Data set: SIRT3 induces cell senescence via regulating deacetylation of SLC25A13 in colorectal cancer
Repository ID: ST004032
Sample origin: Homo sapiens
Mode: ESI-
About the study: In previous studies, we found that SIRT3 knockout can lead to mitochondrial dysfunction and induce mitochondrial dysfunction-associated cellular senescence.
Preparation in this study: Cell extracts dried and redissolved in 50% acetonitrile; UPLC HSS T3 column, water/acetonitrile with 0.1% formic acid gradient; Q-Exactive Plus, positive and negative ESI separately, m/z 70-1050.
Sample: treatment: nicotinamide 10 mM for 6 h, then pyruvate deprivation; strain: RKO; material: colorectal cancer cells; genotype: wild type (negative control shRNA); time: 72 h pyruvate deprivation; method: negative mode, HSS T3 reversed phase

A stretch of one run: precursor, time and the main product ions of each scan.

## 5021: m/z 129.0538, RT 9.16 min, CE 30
strong (>30%): 85.0277 88.0385 65.0128 61.9866 101.0227 86.0594 112.0386
medium (5-30%): 129.0532 89.0127 58.0279 103.0283 59.0121 85.0642 70.1043 74.0231 73.0277 88.0174
weak (<5%): 86.0308

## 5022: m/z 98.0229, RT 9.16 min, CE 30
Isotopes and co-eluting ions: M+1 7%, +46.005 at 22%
strong (>30%): 98.0228
medium (5-30%): 71.0121 55.0171
weak (<5%): 80.9615 70.0281

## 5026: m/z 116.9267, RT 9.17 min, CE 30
strong (>30%): 116.9266
medium (5-30%): 73.0277 99.9239
weak (<5%): 100.9240 99.0070 74.0228 72.0072 90.0079 69.0901 69.0939

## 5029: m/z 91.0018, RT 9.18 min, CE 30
strong (>30%): 65.0128
medium (5-30%): 50.0020 64.0174

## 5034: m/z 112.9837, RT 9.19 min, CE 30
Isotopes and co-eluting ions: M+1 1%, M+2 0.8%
strong (>30%): 68.9939
medium (5-30%): 69.0328 85.0276 72.0072 112.9836 71.0231
weak (<5%): 86.0228 96.0069

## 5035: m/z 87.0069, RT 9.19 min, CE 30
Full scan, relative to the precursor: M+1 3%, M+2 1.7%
strong (>30%): 87.0069 67.6514
medium (5-30%): 67.6475
weak (<5%): 59.0119 52.7899 56.5449 68.5616

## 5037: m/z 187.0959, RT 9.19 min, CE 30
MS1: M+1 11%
strong (>30%): 125.0953 187.0958 141.8663 159.8769
medium (5-30%): 99.9239 115.9188 61.9866 116.9266 160.0496 125.8713 126.0988 59.0121
weak (<5%): 97.0638 143.0694 157.8612 169.0851 99.9472 143.9370 133.0384 161.0448 129.9343

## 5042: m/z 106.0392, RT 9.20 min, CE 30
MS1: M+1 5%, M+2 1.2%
strong (>30%): 106.0392
medium (5-30%): 65.0127 64.0175 65.9967
weak (<5%): 64.0049 79.0283

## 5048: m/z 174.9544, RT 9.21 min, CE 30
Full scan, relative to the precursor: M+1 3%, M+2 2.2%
strong (>30%): 146.9593
medium (5-30%): 118.9643 174.9544 148.0494 134.0339
weak (<5%): 65.0126 133.0386 106.0391 99.9238 133.0500 116.9263

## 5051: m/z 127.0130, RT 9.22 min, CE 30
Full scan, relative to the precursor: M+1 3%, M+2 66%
strong (>30%): 127.0131 85.0388 82.0280
medium (5-30%): 86.0230 84.0435 58.0280 83.0120

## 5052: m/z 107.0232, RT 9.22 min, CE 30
strong (>30%): 65.0127 65.9968
medium (5-30%): 107.0236 64.0049
weak (<5%): 90.0079 79.0282 79.9997

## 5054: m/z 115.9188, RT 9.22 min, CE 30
strong (>30%): 115.9189 73.0277 99.9239
medium (5-30%): 74.0229 99.0068 89.0126 98.0227 90.0079
weak (<5%): 59.0119 88.0385 65.0128 72.0436 71.0484

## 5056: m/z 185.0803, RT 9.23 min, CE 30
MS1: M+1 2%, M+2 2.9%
strong (>30%): 141.0903
medium (5-30%): 185.0800 123.0795 142.0942
weak (<5%): 167.0695 139.8710 121.0501 142.0312 59.0120

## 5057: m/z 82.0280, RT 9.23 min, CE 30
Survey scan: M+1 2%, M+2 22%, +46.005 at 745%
strong (>30%): 82.0280
medium (5-30%): 55.9998 67.9998
weak (<5%): 65.9968 64.0175 63.0545 66.9573

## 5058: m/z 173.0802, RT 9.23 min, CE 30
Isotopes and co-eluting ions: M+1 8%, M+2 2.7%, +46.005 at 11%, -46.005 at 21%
strong (>30%): 111.0797 173.0803
medium (5-30%): 129.0903 59.0121 99.9237 146.0337 116.9267 115.9192 119.0231 128.8759 61.9865 112.0830 154.9456 127.1110 132.0546 83.0483 65.0125
weak (<5%): 131.0343 155.0694 131.0807 57.0326 109.0641

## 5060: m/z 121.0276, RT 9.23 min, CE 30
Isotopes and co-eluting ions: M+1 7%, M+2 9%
strong (>30%): 121.0276
medium (5-30%): 94.0279
weak (<5%): 108.0198 93.0327 79.0286

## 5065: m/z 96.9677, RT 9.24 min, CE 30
strong (>30%): 78.9572
medium (5-30%): 96.9678

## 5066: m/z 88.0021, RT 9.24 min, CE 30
strong (>30%): 71.0122 59.0120
medium (5-30%): 88.0021

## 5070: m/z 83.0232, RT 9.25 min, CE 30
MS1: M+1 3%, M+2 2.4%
strong (>30%): 83.0232
weak (<5%): 67.9997

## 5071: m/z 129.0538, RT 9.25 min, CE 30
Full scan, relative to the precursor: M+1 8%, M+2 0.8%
strong (>30%): 85.0277 129.0537 88.0385 61.9866 65.0128 86.0593 101.0224
medium (5-30%): 89.0128 112.0383 58.0280 59.0120
weak (<5%): 85.0642 111.0435 119.8849

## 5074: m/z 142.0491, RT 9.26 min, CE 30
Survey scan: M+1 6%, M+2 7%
strong (>30%): 142.0491
medium (5-30%): 69.8845 99.0433 116.0236
weak (<5%): 71.0116 53.9383

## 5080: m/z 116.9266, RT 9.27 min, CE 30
strong (>30%): 116.9266
medium (5-30%): 73.0277 99.9239
weak (<5%): 99.0070 100.9242 74.0229 90.0078 72.0072 74.0310 69.0926 59.0119

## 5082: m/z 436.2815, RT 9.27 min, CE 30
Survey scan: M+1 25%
strong (>30%): 436.2816 196.0364 78.9572
medium (5-30%): 140.0099 239.2366 152.9940 375.2284
weak (<5%): 240.2404 61.9865 121.9990 96.9675 391.0655 187.8249 237.2211

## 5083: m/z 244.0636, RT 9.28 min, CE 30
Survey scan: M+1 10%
strong (>30%): 61.9866 59.0121 244.0633 152.0697 197.9047 203.0813
medium (5-30%): 74.0229 167.1066 196.0601 139.1108 85.0275 145.0490 124.0748 116.0334 110.0229 227.1270 124.8894 83.0483
weak (<5%): 113.0954 122.0594 116.0492 165.1278

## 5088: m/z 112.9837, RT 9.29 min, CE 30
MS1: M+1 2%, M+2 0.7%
strong (>30%): 68.9940
medium (5-30%): 85.0279 69.0328 71.0232 72.0070 112.9836 96.0070
weak (<5%): 86.0228

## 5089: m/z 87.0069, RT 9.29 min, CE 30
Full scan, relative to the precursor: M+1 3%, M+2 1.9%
strong (>30%): 87.0069
medium (5-30%): 67.6523
weak (<5%): 67.6484 63.1042 75.4782

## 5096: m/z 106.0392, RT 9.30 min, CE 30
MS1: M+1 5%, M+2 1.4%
strong (>30%): 106.0392
medium (5-30%): 65.0127 64.0175
weak (<5%): 65.9968 64.0048 79.0280

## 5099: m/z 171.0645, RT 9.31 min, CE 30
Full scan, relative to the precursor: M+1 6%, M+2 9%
strong (>30%): 127.0746
medium (5-30%): 171.0646 128.0780
weak (<5%): 78.9571

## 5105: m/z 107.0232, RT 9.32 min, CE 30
strong (>30%): 65.0128 65.9968
medium (5-30%): 107.0235 64.0049 90.0079

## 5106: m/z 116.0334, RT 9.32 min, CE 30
strong (>30%): 73.0277 99.9239
medium (5-30%): 116.0334 74.0228 99.0069 89.0125
weak (<5%): 90.0079 88.0384 72.0436 98.0228 65.0127 59.0120 71.0484

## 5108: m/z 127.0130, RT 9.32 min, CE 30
strong (>30%): 127.0129 85.0388 82.0279
medium (5-30%): 83.0483

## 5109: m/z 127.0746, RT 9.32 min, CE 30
strong (>30%): 127.0747 82.0279 85.0388 84.0436
medium (5-30%): 100.0385 95.0808 75.9100 101.0781 75.8845 90.0943

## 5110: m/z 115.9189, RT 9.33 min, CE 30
strong (>30%): 115.9189 73.0277 99.9239
medium (5-30%): 74.0229 99.0070
weak (<5%): 89.0126 72.0436 98.0228 88.0386 90.0079 65.0126

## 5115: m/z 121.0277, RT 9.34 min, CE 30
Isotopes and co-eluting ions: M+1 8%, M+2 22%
strong (>30%): 121.0276
medium (5-30%): 94.0280
weak (<5%): 79.0283 67.0283 95.0232 66.0330 108.0196 93.0324

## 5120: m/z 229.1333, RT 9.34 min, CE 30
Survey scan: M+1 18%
strong (>30%): 91.0535 137.0702 229.1327 135.0433 82.0154
medium (5-30%): 83.0232 117.0327 158.0594 92.0567
weak (<5%): 111.0909 162.0543 138.0738 136.0467

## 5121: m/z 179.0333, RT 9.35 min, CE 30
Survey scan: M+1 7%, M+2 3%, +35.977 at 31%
strong (>30%): 135.0433
medium (5-30%): 134.9862 179.0328 91.0535 136.0470 161.0441 103.9182
weak (<5%): 87.0070 90.9963 104.9261

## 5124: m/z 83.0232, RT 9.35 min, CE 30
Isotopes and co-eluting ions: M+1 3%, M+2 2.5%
strong (>30%): 83.0232
medium (5-30%): 82.9523

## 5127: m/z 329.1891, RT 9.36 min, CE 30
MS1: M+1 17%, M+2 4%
strong (>30%): 329.1892
medium (5-30%): 229.1335
weak (<5%): 285.1024 91.0533 251.2109 100.0021 241.0506 63.9605 197.0585 283.2030 158.0597 230.1349 133.9292 302.7726

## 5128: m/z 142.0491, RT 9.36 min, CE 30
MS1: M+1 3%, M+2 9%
strong (>30%): 142.0492
medium (5-30%): 99.0431 116.0238
weak (<5%): 87.8689 114.0534

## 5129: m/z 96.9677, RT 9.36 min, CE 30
strong (>30%): 78.9572
medium (5-30%): 96.9678
weak (<5%): 68.0297

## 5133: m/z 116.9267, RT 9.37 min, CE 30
strong (>30%): 116.9267
medium (5-30%): 73.0277 99.9240
weak (<5%): 99.0070 74.0229 100.9243 90.0079 59.0120 72.0072

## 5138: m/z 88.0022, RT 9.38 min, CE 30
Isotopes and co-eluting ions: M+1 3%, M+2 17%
strong (>30%): 71.0119 59.0121 88.0022 69.0792

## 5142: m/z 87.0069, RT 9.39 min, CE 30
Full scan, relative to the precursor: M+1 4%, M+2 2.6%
strong (>30%): 87.0069
weak (<5%): 59.0120 69.7049 69.7081 78.2204 56.3794 50.6055 77.7335

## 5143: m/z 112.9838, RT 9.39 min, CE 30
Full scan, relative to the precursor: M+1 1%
strong (>30%): 68.9939
medium (5-30%): 85.0276 72.0071 71.0231 69.0327 112.9835
weak (<5%): 86.0227 96.0072

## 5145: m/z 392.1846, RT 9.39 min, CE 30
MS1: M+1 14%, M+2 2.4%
strong (>30%): 61.9866
medium (5-30%): 329.1889 229.1336 99.9237
weak (<5%): 67.9426 117.9561 277.7893 67.9465

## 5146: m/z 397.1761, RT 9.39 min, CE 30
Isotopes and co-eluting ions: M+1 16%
strong (>30%): 329.1891 351.1710 273.1939
medium (5-30%): 330.1917 352.1746 274.1971
weak (<5%): 100.9657 307.1798 351.2139 329.0908 103.9180 229.1325 285.1032

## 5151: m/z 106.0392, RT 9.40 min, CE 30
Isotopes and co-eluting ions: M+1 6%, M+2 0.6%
strong (>30%): 106.0392
medium (5-30%): 65.0127 64.0175 65.9967
weak (<5%): 64.0048

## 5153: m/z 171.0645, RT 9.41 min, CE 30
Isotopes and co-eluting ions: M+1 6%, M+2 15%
strong (>30%): 127.0746 171.0649
medium (5-30%): 78.9573 109.0640 126.8793 128.0780 130.0859 144.0549
weak (<5%): 115.9188 130.0388 65.0127 127.1110 128.0700

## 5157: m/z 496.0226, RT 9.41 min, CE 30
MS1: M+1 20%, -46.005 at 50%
strong (>30%): 360.0226 362.0385 119.8954 103.9182 348.0223 152.9943 284.0598
medium (5-30%): 301.0091 120.9034 316.0323 266.9652 268.9668 71.0322 61.9866 240.9731 102.9340 289.9569 121.9111 334.0435 241.9800 349.0222 409.2306

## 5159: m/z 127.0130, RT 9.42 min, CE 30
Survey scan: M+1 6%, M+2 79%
strong (>30%): 127.0131 82.0281 85.0388
medium (5-30%): 84.0435 86.0229 58.0280 68.8949 85.0276 83.0486

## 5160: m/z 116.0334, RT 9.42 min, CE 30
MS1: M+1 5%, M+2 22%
strong (>30%): 73.0277 99.9239
medium (5-30%): 116.0334 99.0070 74.0230 89.0127 90.0078 65.0126 59.0120
weak (<5%): 72.0436 98.0228 88.0390

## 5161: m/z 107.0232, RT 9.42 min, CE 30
strong (>30%): 65.0127 65.9967
medium (5-30%): 107.0235 64.0050
weak (<5%): 66.0161 90.0078 79.0282

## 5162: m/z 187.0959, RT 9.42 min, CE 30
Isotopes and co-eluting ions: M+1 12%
strong (>30%): 125.0953 187.0958 141.8663
medium (5-30%): 99.9239 159.8770 115.9188 160.0496 116.9266 61.9866 59.0121 126.0988 97.0638 133.0385 143.1058
weak (<5%): 100.9315 169.0850 129.9342 125.8712

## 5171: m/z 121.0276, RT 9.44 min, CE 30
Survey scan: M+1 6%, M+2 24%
strong (>30%): 121.0276
medium (5-30%): 94.0280
weak (<5%): 79.0283 108.0198 67.0282 93.0327 66.0330 95.0231

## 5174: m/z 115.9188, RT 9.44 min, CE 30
strong (>30%): 115.9188 73.0277 99.9239
medium (5-30%): 99.0069 89.0127 74.0229 90.0079
weak (<5%): 98.0227 72.0435 88.0385 59.0119 65.0127

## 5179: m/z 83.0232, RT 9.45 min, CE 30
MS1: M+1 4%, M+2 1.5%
strong (>30%): 83.0232
weak (<5%): 67.9998

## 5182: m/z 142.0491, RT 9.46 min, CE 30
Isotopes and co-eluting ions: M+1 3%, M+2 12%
strong (>30%): 142.0491
medium (5-30%): 99.0433 116.0233 99.0793
weak (<5%): 100.0383 120.8354 115.0385

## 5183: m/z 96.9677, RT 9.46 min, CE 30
strong (>30%): 78.9572
medium (5-30%): 96.9678

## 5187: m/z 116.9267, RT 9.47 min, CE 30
strong (>30%): 116.9267
medium (5-30%): 73.0277 99.9239
weak (<5%): 100.9241 99.0070 74.0229 90.0079 72.0072

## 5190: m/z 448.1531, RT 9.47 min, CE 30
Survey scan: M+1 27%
strong (>30%): 255.1127 114.0542 370.1757
medium (5-30%): 252.1339 256.1160 371.1792 208.1438 289.1190 171.0759
weak (<5%): 448.1552 229.1331 212.1037 211.1227 171.0914 149.0337 91.0534 137.0699 115.0577

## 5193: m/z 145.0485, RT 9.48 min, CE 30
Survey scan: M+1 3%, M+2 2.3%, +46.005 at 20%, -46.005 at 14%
strong (>30%): 83.0484 118.0391 101.0589 145.0490 102.0329 102.0543
medium (5-30%): 115.9186 128.0333 59.0120 81.0327 119.0231 99.0796 105.0433 80.9148 84.0519 102.0610
weak (<5%): 71.0673

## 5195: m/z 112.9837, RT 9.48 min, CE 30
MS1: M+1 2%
strong (>30%): 68.9939
medium (5-30%): 85.0276 69.0327 112.9835 71.0232
weak (<5%): 72.0073 86.0230 58.0280 96.0072

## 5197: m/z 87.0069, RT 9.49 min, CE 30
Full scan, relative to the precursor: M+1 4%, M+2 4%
strong (>30%): 87.0069
medium (5-30%): 67.6527
weak (<5%): 67.6488 59.0121 63.1180
